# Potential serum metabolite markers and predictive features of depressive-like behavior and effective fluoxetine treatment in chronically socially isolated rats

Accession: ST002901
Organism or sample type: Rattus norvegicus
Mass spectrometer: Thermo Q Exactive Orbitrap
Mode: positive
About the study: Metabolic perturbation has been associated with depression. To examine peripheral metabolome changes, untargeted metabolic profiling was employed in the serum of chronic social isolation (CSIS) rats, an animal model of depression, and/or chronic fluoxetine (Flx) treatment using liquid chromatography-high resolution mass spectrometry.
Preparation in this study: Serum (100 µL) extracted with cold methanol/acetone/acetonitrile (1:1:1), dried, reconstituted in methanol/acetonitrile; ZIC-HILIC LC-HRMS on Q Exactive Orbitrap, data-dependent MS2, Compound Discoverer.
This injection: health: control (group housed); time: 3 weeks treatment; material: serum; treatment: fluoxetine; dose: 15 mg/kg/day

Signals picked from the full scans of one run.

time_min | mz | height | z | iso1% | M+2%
16.44 | 83.0745 | 2.5e4 | - | - | -
16.44 | 105.0739 | 1.9e4 | - | - | -
16.49 | 523.3411 | 9.5e5 | 1 | 20 | -
16.49 | 184.1235 | 7.4e5 | - | - | -
16.49 | 114.1024 | 6.4e5 | - | - | -
16.49 | 359.2377 | 6.1e5 | - | - | -
16.49 | 157.1083 | 3.5e5 | - | - | -
16.49 | 131.1289 | 3.5e5 | - | - | -
16.49 | 697.4517 | 3.0e5 | - | - | -
16.49 | 138.1051 | 2.4e5 | - | - | -
16.49 | 184.1292 | 2.0e5 | - | - | -
16.49 | 167.1038 | 1.8e5 | - | - | -
16.49 | 122.0841 | 1.7e5 | - | - | -
16.49 | 179.0894 | 1.6e5 | - | - | -
16.49 | 207.1085 | 1.4e5 | - | - | -
16.49 | 275.0431 | 1.4e5 | - | - | -
16.49 | 74.0231 | 1.2e5 | - | - | -
16.49 | 73.0629 | 1.1e5 | - | - | -
16.49 | 270.0638 | 1.0e5 | - | - | -
16.49 | 857.1249 | 9.4e4 | - | - | -
16.49 | 213.0744 | 8.5e4 | - | - | -
16.49 | 115.0864 | 8.0e4 | - | - | -
16.49 | 133.0969 | 8.0e4 | - | - | -
16.49 | 180.0736 | 7.9e4 | - | - | -
16.49 | 403.1485 | 7.3e4 | - | - | -
16.49 | 75.0753 | 6.8e4 | - | - | -
16.49 | 857.1698 | 5.1e4 | - | - | -
16.49 | 154.0495 | 4.7e4 | - | - | -
16.49 | 105.0442 | 3.3e4 | - | - | -
16.49 | 362.1798 | 2.9e4 | - | - | -
16.54 | 175.1335 | 2.2e5 | - | - | -
16.54 | 83.0687 | 8.4e4 | - | - | -
16.54 | 381.2201 | 2.9e4 | - | - | -
16.60 | 204.1338 | 7.7e5 | - | - | -
16.60 | 74.0599 | 4.0e5 | - | - | -
16.60 | 252.1336 | 3.2e5 | - | - | -
16.60 | 170.0839 | 1.9e5 | - | - | -
16.60 | 274.1867 | 8.2e4 | - | - | -
16.60 | 173.1030 | 6.2e4 | - | - | -
16.60 | 83.0724 | 3.1e4 | - | - | -
16.60 | 152.0256 | 2.8e4 | - | - | -
16.60 | 83.0813 | 2.7e4 | - | - | -
16.65 | 126.1024 | 7.2e5 | - | - | -
16.65 | 153.0656 | 6.1e5 | - | - | -
16.65 | 61.0398 | 6.0e5 | - | - | -
16.65 | 171.0899 | 3.2e5 | - | - | -
16.65 | 109.0759 | 2.6e5 | - | - | -
16.65 | 125.0707 | 2.3e5 | - | - | -
16.65 | 124.0867 | 2.2e5 | - | - | -
16.65 | 96.0679 | 7.7e4 | - | - | -
16.65 | 121.0839 | 1.8e4 | - | - | -
16.71 | 302.1338 | 9.6e5 | 1 | 11 | -
16.76 | 221.1490 | 5.5e5 | - | - | -
16.76 | 178.0583 | 5.4e4 | - | - | -
16.82 | 179.1280 | 7.8e5 | 2 | 23 | -
16.82 | 227.1130 | 7.7e5 | - | - | -
16.82 | 209.1279 | 7.3e5 | - | - | -
16.82 | 357.2484 | 4.7e5 | - | - | -
16.82 | 337.1704 | 2.4e5 | - | - | -
16.82 | 242.6412 | 2.0e5 | - | - | -
16.82 | 74.0229 | 1.3e5 | - | - | -
16.82 | 318.1286 | 5.4e4 | - | - | -
16.82 | 255.1333 | 4.5e4 | - | - | -
16.82 | 140.0814 | 3.3e4 | - | - | -
16.87 | 191.0762 | 1.5e6 | 1 | 6 | -
16.87 | 90.0548 | 1.2e6 | - | - | -
16.87 | 112.0754 | 9.8e5 | - | - | -
16.87 | 169.0943 | 9.2e5 | - | - | -
16.87 | 131.0829 | 6.2e5 | - | - | -
16.87 | 101.1071 | 6.1e5 | - | - | -
16.87 | 102.0911 | 5.0e5 | - | - | -
16.87 | 154.1230 | 5.0e5 | - | - | -
16.87 | 90.0943 | 4.7e5 | - | - | -
16.87 | 347.1363 | 4.5e5 | - | - | -
16.87 | 72.0807 | 4.2e5 | - | - | -
16.87 | 399.1432 | 3.3e5 | 1 | 17 | -
16.87 | 136.0996 | 2.9e5 | - | - | -
16.87 | 359.1628 | 2.6e5 | - | - | -
16.87 | 67.0417 | 2.5e5 | - | - | -
16.87 | 247.0367 | 2.5e5 | - | - | -
16.87 | 111.0914 | 2.3e5 | - | - | -
16.87 | 166.0860 | 2.1e5 | - | - | -
16.87 | 315.1991 | 1.8e5 | - | - | -
16.87 | 154.1295 | 1.5e5 | - | - | -
16.87 | 85.0648 | 1.4e5 | - | - | -
16.87 | 67.0542 | 1.1e5 | - | - | -
16.87 | 315.1866 | 1.0e5 | - | - | -
16.87 | 477.2691 | 9.1e4 | - | - | -
16.87 | 527.2499 | 9.0e4 | - | - | -
16.87 | 106.0649 | 9.0e4 | - | - | -
16.87 | 301.2314 | 8.4e4 | - | - | -
16.87 | 242.0578 | 8.4e4 | - | - | -
16.87 | 142.0859 | 8.0e4 | - | - | -
16.87 | 331.1640 | 7.9e4 | - | - | -
16.87 | 136.0754 | 7.4e4 | - | - | -
16.87 | 231.0645 | 6.6e4 | - | - | -
16.87 | 215.0872 | 6.2e4 | - | - | -
16.87 | 94.0647 | 6.1e4 | - | - | -
16.87 | 82.0650 | 5.4e4 | - | - | -
16.87 | 810.5961 | 5.0e4 | - | - | -
16.87 | 493.2419 | 5.0e4 | - | - | -
16.87 | 759.5686 | 4.8e4 | - | - | -
16.87 | 92.1100 | 4.3e4 | - | - | -
16.87 | 522.3535 | 3.8e4 | - | - | -
16.87 | 497.3411 | 3.6e4 | - | - | -
16.93 | 130.0910 | 1.1e6 | - | - | -
16.93 | 130.0810 | 6.2e5 | - | - | -
16.93 | 147.1012 | 2.2e5 | - | - | -
16.93 | 369.2482 | 1.8e5 | - | - | -
16.93 | 258.1093 | 1.1e5 | - | - | -
16.93 | 113.0595 | 1.0e5 | - | - | -
16.93 | 369.1183 | 9.0e4 | - | - | -
16.93 | 208.0599 | 6.5e4 | - | - | -
16.93 | 85.0775 | 5.5e4 | - | - | -
16.93 | 337.1805 | 5.0e4 | - | - | -
16.93 | 133.0316 | 4.7e4 | - | - | -
16.93 | 173.1283 | 3.5e4 | - | - | -
16.93 | 263.1595 | 3.4e4 | - | - | -
16.93 | 85.0759 | 3.1e4 | - | - | -
16.98 | 64.0159 | 1.0e6 | - | - | -
16.98 | 61.0398 | 6.6e5 | - | - | -
16.98 | 83.0628 | 5.8e5 | - | - | -
16.98 | 524.3696 | 1.9e5 | 1 | 25 | -
16.98 | 184.1077 | 1.6e5 | - | - | -
16.98 | 83.0521 | 8.6e4 | - | - | -
16.98 | 85.0670 | 7.5e4 | - | - | -
16.98 | 132.0764 | 5.8e4 | - | - | -
16.98 | 147.0844 | 5.7e4 | - | - | -
16.98 | 126.0660 | 5.2e4 | - | - | -
16.98 | 67.0291 | 5.2e4 | - | - | -
16.98 | 537.2058 | 4.8e4 | - | - | -
16.98 | 546.3509 | 4.4e4 | - | - | -
16.98 | 103.0864 | 4.3e4 | - | - | -
17.03 | 183.9884 | 5.5e4 | - | - | -
17.03 | 124.0958 | 4.4e4 | - | - | -
17.09 | 205.1542 | 7.2e5 | - | - | -
17.09 | 123.5940 | 3.6e5 | - | - | -
17.09 | 229.1541 | 8.3e4 | - | - | -
17.09 | 117.1020 | 5.8e4 | - | - | -
17.09 | 351.2112 | 4.6e4 | - | - | -
17.09 | 127.0863 | 4.0e4 | - | - | -
17.09 | 518.3199 | 2.8e4 | - | - | -
17.09 | 102.0337 | 2.6e4 | - | - | -
17.15 | 74.0599 | 5.9e5 | - | - | -
17.15 | 76.0392 | 2.9e5 | - | - | -
17.15 | 121.0682 | 1.5e5 | - | - | -
17.15 | 263.1107 | 1.4e5 | - | - | -
17.15 | 260.1961 | 8.4e4 | - | - | -
17.15 | 83.0528 | 7.1e4 | - | - | -
17.15 | 123.0913 | 6.2e4 | - | - | -
17.15 | 301.1360 | 3.7e4 | - | - | -
17.15 | 137.1070 | 3.2e4 | - | - | -
17.15 | 171.0761 | 2.1e4 | - | - | -
17.20 | 204.1338 | 3.1e5 | - | - | -
17.20 | 279.1541 | 1.5e5 | - | - | -
17.20 | 83.0677 | 8.2e4 | - | - | -
17.20 | 279.2016 | 7.3e4 | - | - | -
17.20 | 246.1329 | 5.1e4 | - | - | -
17.20 | 141.1019 | 3.6e4 | - | - | -
17.20 | 164.0665 | 3.5e4 | - | - | -
17.20 | 345.1472 | 3.0e4 | - | - | -
17.20 | 172.0963 | 2.5e4 | - | - | -
17.20 | 136.1117 | 2.4e4 | - | - | -
17.20 | 83.0476 | 2.1e4 | - | - | -
17.20 | 99.0915 | 2.1e4 | - | - | -
17.26 | 104.1068 | 1.1e6 | - | - | -
17.26 | 265.1861 | 9.9e5 | - | - | -
17.26 | 128.0704 | 8.9e5 | - | - | -
17.26 | 90.0912 | 6.2e5 | - | - | -
17.26 | 144.1380 | 6.1e5 | - | - | -
17.26 | 84.0572 | 6.0e5 | - | - | -
17.26 | 177.0606 | 5.9e5 | - | - | -
17.26 | 190.1565 | 5.7e5 | - | - | -
17.26 | 155.0787 | 4.3e5 | - | - | -
17.26 | 134.0939 | 3.6e5 | - | - | -
17.26 | 60.0446 | 2.9e5 | - | - | -
17.26 | 146.0808 | 2.9e5 | - | - | -
17.26 | 67.0417 | 2.2e5 | - | - | -
17.26 | 233.0211 | 2.0e5 | - | - | -
17.26 | 61.0286 | 2.0e5 | - | - | -
17.26 | 319.1052 | 1.7e5 | - | - | -
17.26 | 66.0339 | 1.1e5 | - | - | -
17.26 | 97.0758 | 1.1e5 | - | - | -
17.26 | 150.0580 | 1.1e5 | 1 | 18 | -
17.26 | 155.1176 | 1.0e5 | - | - | -
17.26 | 309.1506 | 6.9e4 | - | - | -
17.26 | 240.1055 | 6.9e4 | - | - | -
17.26 | 341.0870 | 5.9e4 | - | - | -
17.26 | 239.1482 | 5.4e4 | - | - | -
17.26 | 258.0751 | 4.4e4 | - | - | -
17.26 | 178.0706 | 4.4e4 | - | - | -
17.26 | 159.1124 | 4.2e4 | - | - | -
17.26 | 203.2226 | 3.8e4 | - | - | -
17.26 | 103.0580 | 3.6e4 | - | - | -
17.26 | 154.0496 | 3.1e4 | - | - | -
17.26 | 222.0854 | 3.1e4 | - | - | -
17.26 | 167.0893 | 3.1e4 | - | - | -
17.26 | 633.3164 | 3.0e4 | - | - | -
17.26 | 128.9505 | 2.8e4 | - | - | -
17.26 | 71.0127 | 2.6e4 | - | - | -
17.26 | 154.0859 | 2.6e4 | - | - | -
17.26 | 129.1043 | 2.6e4 | - | - | -
17.26 | 121.0839 | 2.5e4 | - | - | -
17.26 | 156.0716 | 2.5e4 | - | - | -
17.26 | 75.0570 | 2.4e4 | - | - | -
17.26 | 210.0569 | 2.2e4 | - | - | -
17.31 | 90.0548 | 1.1e6 | - | - | -
17.31 | 189.1663 | 7.3e5 | - | - | -
17.31 | 83.0577 | 4.1e5 | - | - | -
17.31 | 189.1480 | 2.6e5 | - | - | -
17.31 | 331.1319 | 9.6e4 | - | - | -
17.31 | 287.1680 | 7.9e4 | - | - | -
17.31 | 211.1409 | 7.7e4 | - | - | -
17.31 | 328.3199 | 4.5e4 | - | - | -
17.31 | 201.0720 | 3.9e4 | - | - | -
17.31 | 112.1118 | 3.9e4 | - | - | -
17.31 | 164.0915 | 3.6e4 | - | - | -
17.31 | 139.0863 | 3.2e4 | - | - | -
17.31 | 153.1019 | 3.1e4 | - | - | -
17.31 | 144.0805 | 3.0e4 | - | - | -
17.31 | 152.0358 | 2.3e4 | - | - | -
17.31 | 165.1018 | 2.0e4 | - | - | -
17.31 | 210.1119 | 1.9e4 | - | - | -
17.37 | 113.0707 | 7.1e4 | - | - | -
17.37 | 157.0969 | 3.8e4 | - | - | -
17.37 | 554.3270 | 3.2e4 | - | - | -
17.37 | 137.0820 | 2.0e4 | - | - | -
17.42 | 76.0392 | 2.7e5 | - | - | -
17.42 | 60.0446 | 2.4e5 | - | - | -
17.42 | 244.1285 | 2.2e5 | - | - | -
17.42 | 153.1131 | 1.5e5 | - | - | -
17.42 | 83.0695 | 7.7e4 | - | - | -
17.42 | 83.0804 | 3.3e4 | - | - | -
17.42 | 153.0325 | 3.2e4 | - | - | -
17.48 | 88.0755 | 1.2e6 | - | - | -
17.48 | 74.0600 | 6.1e5 | - | - | -
17.48 | 191.0763 | 9.8e4 | - | - | -
17.48 | 133.1050 | 8.5e4 | - | - | -
17.48 | 112.0993 | 3.4e4 | - | - | -
17.48 | 100.0717 | 3.1e4 | - | - | -
17.48 | 101.0610 | 2.3e4 | - | - | -
17.48 | 288.2272 | 2.0e4 | - | - | -
17.48 | 106.0860 | 2.0e4 | - | - | -
17.48 | 83.0754 | 1.8e4 | - | - | -
17.53 | 195.1601 | 1.0e5 | - | - | -
17.53 | 213.0977 | 7.1e4 | - | - | -
17.53 | 168.0652 | 2.7e4 | - | - | -
17.53 | 168.0765 | 1.8e4 | - | - | -
17.59 | 195.9931 | 3.1e4 | - | - | -
17.65 | 140.0679 | 7.7e4 | - | - | -
17.65 | 129.0737 | 6.2e4 | - | - | -
17.65 | 260.1710 | 4.9e4 | - | - | -
17.65 | 123.0912 | 4.4e4 | - | - | -
17.65 | 299.1821 | 3.8e4 | - | - | -
17.65 | 356.3514 | 2.0e4 | - | - | -
17.70 | 256.2993 | 7.6e4 | - | - | -
17.70 | 145.0969 | 7.5e4 | - | - | -
17.70 | 152.0258 | 1.9e4 | - | - | -
17.70 | 134.0810 | 1.8e4 | - | - | -
17.70 | 127.0500 | 1.8e4 | - | - | -
17.76 | 163.1074 | 6.5e5 | - | - | -
17.76 | 170.1649 | 9.3e4 | - | - | -
17.76 | 207.0710 | 6.0e4 | - | - | -
17.76 | 88.0505 | 4.3e4 | - | - | -
17.76 | 136.0480 | 2.1e4 | - | - | -
17.81 | 130.0860 | 8.3e5 | - | - | -
17.81 | 138.0547 | 4.7e4 | - | - | -
17.81 | 362.1798 | 2.5e4 | - | - | -
17.81 | 582.2914 | 2.4e4 | - | - | -
17.87 | 118.0860 | 1.6e6 | - | - | -
17.87 | 132.1017 | 1.3e6 | - | - | -
17.87 | 90.0548 | 1.0e6 | - | - | -
17.87 | 144.9819 | 8.4e5 | - | - | -
17.87 | 60.0558 | 3.5e5 | - | - | -
17.87 | 83.0576 | 3.4e5 | - | - | -
17.87 | 114.0912 | 3.1e5 | - | - | -
17.87 | 141.1132 | 3.0e5 | - | - | -
17.87 | 69.0447 | 1.2e5 | - | - | -
17.87 | 125.1071 | 1.1e5 | - | - | -
17.87 | 246.1555 | 6.9e4 | - | - | -
17.87 | 144.0652 | 6.5e4 | - | - | -
17.87 | 302.2432 | 4.7e4 | - | - | -
17.87 | 134.0632 | 4.2e4 | - | - | -
17.87 | 151.0863 | 2.7e4 | - | - | -
17.87 | 150.0911 | 2.6e4 | - | - | -
17.87 | 518.3203 | 2.2e4 | - | - | -
17.92 | 88.0755 | 1.3e6 | - | - | -
17.92 | 151.6253 | 1.0e6 | 2 | 16 | -
17.92 | 61.0398 | 6.4e5 | - | - | -
17.92 | 123.0551 | 6.2e5 | - | - | -
17.92 | 189.1342 | 2.7e5 | - | - | -
17.92 | 295.1492 | 2.0e5 | 1 | 13 | -
17.92 | 114.0548 | 1.3e5 | - | - | -
17.92 | 83.0401 | 3.9e4 | - | - | -
17.92 | 176.1132 | 2.5e4 | - | - | -
17.92 | 140.0704 | 2.3e4 | - | - | -
17.92 | 380.2548 | 2.1e4 | - | - | -
17.98 | 317.1312 | 3.6e4 | - | - | -
17.98 | 145.1333 | 3.1e4 | - | - | -
17.98 | 201.9906 | 2.8e4 | - | - | -
18.04 | 144.6175 | 3.4e4 | - | - | -
18.09 | 104.1068 | 7.7e5 | - | - | -
18.09 | 60.0558 | 3.0e5 | - | - | -
18.09 | 276.1658 | 1.0e5 | - | - | -
18.09 | 100.0785 | 3.3e4 | - | - | -
18.15 | 331.1466 | 9.2e5 | 1 | 12 | -
18.15 | 139.0975 | 7.9e5 | 1 | 6 | -
18.15 | 291.1542 | 6.0e5 | - | - | -
18.15 | 232.1399 | 4.9e5 | - | - | -
18.15 | 84.0572 | 4.0e5 | - | - | -
18.15 | 83.0579 | 3.4e5 | - | - | -
18.15 | 353.1285 | 2.2e5 | - | - | -
18.15 | 317.1789 | 1.1e5 | - | - | -
18.15 | 273.1437 | 9.5e4 | - | - | -
18.15 | 189.0730 | 8.0e4 | - | - | -
18.15 | 250.1770 | 5.9e4 | - | - | -
18.15 | 167.0448 | 3.3e4 | - | - | -
18.15 | 275.2069 | 3.2e4 | - | - | -
18.15 | 761.9336 | 3.1e4 | - | - | -
18.15 | 272.1709 | 3.0e4 | - | - | -
18.15 | 126.0183 | 2.8e4 | - | - | -
18.15 | 222.0676 | 2.6e4 | - | - | -
18.15 | 259.0895 | 1.9e4 | - | - | -
18.20 | 122.0711 | 6.0e4 | - | - | -
18.20 | 92.1101 | 2.1e4 | - | - | -
18.26 | 218.1493 | 3.9e4 | - | - | -
18.26 | 155.0812 | 2.4e4 | - | - | -
18.31 | 193.1432 | 2.0e4 | - | - | -
18.37 | 325.1597 | 5.3e4 | - | - | -
18.42 | 76.0392 | 1.8e5 | - | - | -
18.42 | 202.1911 | 3.1e4 | - | - | -
18.42 | 227.0835 | 3.0e4 | - | - | -
18.42 | 147.0761 | 2.2e4 | - | - | -
18.48 | 206.1516 | 8.1e5 | 2 | 17 | -
18.48 | 117.1383 | 1.4e5 | - | - | -
18.48 | 209.0537 | 1.2e5 | - | - | -
18.48 | 248.1598 | 9.9e4 | - | - | -
18.48 | 204.1338 | 4.8e4 | - | - | -
18.53 | 88.0755 | 1.3e6 | - | - | -
18.53 | 104.1068 | 7.5e5 | - | - | -
18.53 | 64.0159 | 6.9e5 | - | - | -
18.53 | 161.1282 | 9.5e4 | - | - | -
18.53 | 164.9203 | 3.1e4 | - | - | -
18.59 | 144.9819 | 8.0e5 | - | - | -
18.59 | 114.0660 | 4.2e5 | - | - | -
18.59 | 246.1555 | 4.9e4 | - | - | -
18.70 | 128.0704 | 4.5e5 | - | - | -
18.70 | 130.1337 | 2.1e5 | - | - | -
18.70 | 156.1493 | 1.8e5 | - | - | -
18.70 | 172.1441 | 4.4e4 | - | - | -
18.70 | 106.0455 | 4.3e4 | - | - | -
18.70 | 394.2996 | 2.0e4 | - | - | -
18.75 | 117.1384 | 5.6e5 | 1 | 7 | -
18.75 | 72.0807 | 4.3e5 | 1 | 5 | -
18.75 | 113.1071 | 5.8e4 | - | - | -
18.75 | 234.1596 | 5.6e4 | - | - | -
18.75 | 275.1707 | 5.3e4 | - | - | -
18.75 | 173.1157 | 3.3e4 | - | - | -
18.75 | 83.0410 | 3.3e4 | - | - | -
18.81 | 126.1024 | 8.0e5 | 1 | 6 | -
18.81 | 109.0759 | 1.9e5 | - | - | -
18.81 | 83.0516 | 5.8e4 | - | - | -
18.86 | 294.9382 | 2.0e4 | - | - | -
18.86 | 170.0960 | 1.8e4 | - | - | -
18.92 | 84.0573 | 3.9e5 | - | - | -
18.92 | 60.0558 | 3.2e5 | - | - | -
18.92 | 228.2318 | 5.4e4 | - | - | -
18.92 | 156.1381 | 5.1e4 | - | - | -
18.92 | 238.0863 | 4.7e4 | - | - | -
18.92 | 105.0697 | 2.3e4 | - | - | -
18.92 | 187.1261 | 2.2e4 | - | - | -
18.92 | 238.0267 | 2.1e4 | - | - | -
18.92 | 210.1332 | 2.1e4 | - | - | -
18.97 | 224.0832 | 6.6e5 | 1 | 15 | -
18.97 | 102.0548 | 2.8e5 | - | - | -
18.97 | 122.0790 | 7.3e4 | - | - | -
18.97 | 83.0808 | 3.5e4 | - | - | -
18.97 | 180.0654 | 2.5e4 | - | - | -
18.97 | 242.1023 | 1.9e4 | - | - | -
19.03 | 88.0755 | 1.6e6 | - | - | -
19.03 | 90.0912 | 7.4e5 | - | - | -
19.03 | 114.0660 | 4.9e5 | - | - | -
19.03 | 96.0442 | 2.8e5 | - | - | -
19.03 | 102.1276 | 1.7e5 | - | - | -
19.03 | 110.0599 | 1.1e5 | - | - | -
19.03 | 252.1256 | 8.2e4 | - | - | -
19.03 | 152.0703 | 6.4e4 | - | - | -
19.03 | 199.1801 | 6.3e4 | - | - | -
19.03 | 238.0888 | 5.1e4 | - | - | -
19.03 | 123.0805 | 4.3e4 | - | - | -
19.03 | 413.2650 | 3.8e4 | - | - | -
19.03 | 143.1540 | 3.8e4 | - | - | -
19.03 | 216.9223 | 3.7e4 | - | - | -
19.03 | 126.1275 | 3.6e4 | - | - | -
19.03 | 158.0809 | 2.6e4 | - | - | -
19.03 | 362.9254 | 2.2e4 | - | - | -
19.03 | 167.9983 | 2.1e4 | - | - | -
19.03 | 300.2008 | 1.8e4 | - | - | -
19.03 | 238.1150 | 1.8e4 | - | - | -
19.03 | 148.9350 | 1.8e4 | - | - | -
